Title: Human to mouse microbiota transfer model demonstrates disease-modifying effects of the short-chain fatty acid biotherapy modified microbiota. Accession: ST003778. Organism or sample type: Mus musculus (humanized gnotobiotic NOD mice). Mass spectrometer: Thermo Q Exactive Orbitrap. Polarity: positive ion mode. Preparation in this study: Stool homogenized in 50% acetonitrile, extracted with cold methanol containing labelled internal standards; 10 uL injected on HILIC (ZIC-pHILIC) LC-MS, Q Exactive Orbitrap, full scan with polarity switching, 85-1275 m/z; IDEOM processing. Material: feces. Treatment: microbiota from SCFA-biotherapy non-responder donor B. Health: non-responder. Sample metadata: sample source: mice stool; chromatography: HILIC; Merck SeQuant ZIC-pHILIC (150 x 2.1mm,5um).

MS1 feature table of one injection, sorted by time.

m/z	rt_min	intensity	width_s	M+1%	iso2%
750.8835	8.68	1.6e6	25	111	-
164.0922	8.68	1.4e6	13	-	-
352.1610	8.68	1.3e6	16	-	-
367.1070	8.68	1.2e6	15	-	-
98.0601	8.69	3.5e6	13	-	-
344.1992	8.69	1.2e6	26	-	-
201.0959	8.69	1.1e6	26	-	-
281.0775	8.71	2.1e6	29	-	-
362.1814	8.71	1.9e6	25	-	-
346.1769	8.71	1.2e6	22	-	-
332.1706	8.71	1.1e6	16	-	-
359.1607	8.71	9.9e5	18	-	-
220.0821	8.72	4.1e6	13	-	-
284.1491	8.72	3.1e6	58	-	-
188.0382	8.72	2.7e6	16	-	-
216.0982	8.72	1.9e6	14	-	-
500.9260	8.74	2.5e6	13	-	-
197.0651	8.74	2.2e6	14	-	-
435.2357	8.74	2.0e6	21	-	-
211.1076	8.74	1.9e6	63	-	-
141.0662	8.74	1.7e6	14	-	-
197.1291	8.74	1.6e6	17	-	-
218.0488	8.74	1.1e6	16	-	-
173.1007	8.74	1.1e6	25	-	-
139.0393	8.74	1.1e6	10	-	-
103.0504	8.74	1.0e6	9	-	-
324.1289	8.76	3.1e6	22	-	-
252.0985	8.76	1.8e6	15	-	-
196.1084	8.76	1.2e6	15	-	-
272.1249	8.77	1.6e6	20	-	-
202.1081	8.79	3.8e6	75	-	-
987.4836	8.79	1.7e6	25	91	-
378.2126	8.79	1.6e6	23	-	-
382.1135	8.79	1.6e6	25	-	-
501.5943	8.79	1.3e6	9	-	-
451.1628	8.80	2.2e6	17	-	-
448.2187	8.80	1.6e6	21	-	-
123.0444	8.80	1.0e6	21	-	-
229.0984	8.82	2.9e6	19	-	-
126.0917	8.82	1.5e6	17	-	-
